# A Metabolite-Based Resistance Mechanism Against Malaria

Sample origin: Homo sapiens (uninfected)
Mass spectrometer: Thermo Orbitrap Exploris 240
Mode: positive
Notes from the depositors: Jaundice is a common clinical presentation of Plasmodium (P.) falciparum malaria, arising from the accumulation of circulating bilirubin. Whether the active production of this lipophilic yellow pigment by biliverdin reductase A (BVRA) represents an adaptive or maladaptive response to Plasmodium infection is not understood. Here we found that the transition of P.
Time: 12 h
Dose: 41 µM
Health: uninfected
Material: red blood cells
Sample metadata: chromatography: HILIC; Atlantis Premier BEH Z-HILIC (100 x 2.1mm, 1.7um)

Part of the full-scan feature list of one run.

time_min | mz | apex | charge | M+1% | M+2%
14.71 | 892.2927 | 1.6e5 | - | - | -
14.71 | 800.2087 | 1.5e5 | - | - | -
14.71 | 798.5272 | 1.2e5 | - | - | -
14.71 | 836.8316 | 9.1e4 | - | - | -
14.71 | 886.3512 | 8.6e4 | - | - | -
14.71 | 182.9848 | 8.5e4 | - | - | -
14.71 | 795.7378 | 7.2e4 | - | - | -
14.72 | 757.5522 | 3.6e5 | 1 | 21 | -
14.72 | 794.8407 | 3.0e5 | - | - | -
14.72 | 843.2201 | 1.9e5 | 3 | 219 | -
14.72 | 892.8198 | 1.8e5 | 1 | 75 | -
14.72 | 795.5259 | 1.5e5 | - | - | -
14.72 | 840.8338 | 1.2e5 | - | - | -
14.72 | 885.4090 | 1.1e5 | - | - | -
14.72 | 888.4674 | 1.0e5 | - | - | -
14.72 | 813.1104 | 1.0e5 | - | - | -
14.74 | 889.8818 | 2.4e5 | - | - | -
14.74 | 893.3526 | 2.0e5 | 1 | 72 | -
14.74 | 798.4212 | 1.7e5 | - | - | -
14.74 | 813.2156 | 1.4e5 | - | - | -
14.74 | 888.8812 | 1.4e5 | - | - | -
14.74 | 798.0527 | 1.2e5 | - | - | -
14.74 | 794.4722 | 1.1e5 | - | - | -
14.74 | 838.4403 | 9.6e4 | - | - | -
14.74 | 793.1030 | 9.4e4 | - | - | -
14.74 | 93.5007 | 7.5e4 | - | - | -
14.75 | 721.2882 | 3.9e5 | - | - | -
14.75 | 800.0505 | 3.5e5 | - | - | -
14.75 | 850.3928 | 2.0e5 | - | - | -
14.75 | 797.9478 | 1.6e5 | - | - | -
14.75 | 794.5778 | 1.4e5 | - | - | -
14.75 | 795.0512 | 1.4e5 | - | - | -
14.75 | 800.3137 | 1.3e5 | - | - | -
14.75 | 779.4270 | 1.1e5 | - | - | -
14.75 | 838.5548 | 1.0e5 | - | - | -
14.75 | 801.6280 | 1.0e5 | - | - | -
14.75 | 836.3869 | 7.8e4 | - | - | -
14.77 | 839.5529 | 1.4e5 | - | - | -
14.77 | 885.6881 | 1.3e5 | - | - | -
14.77 | 892.5302 | 8.5e4 | - | - | -
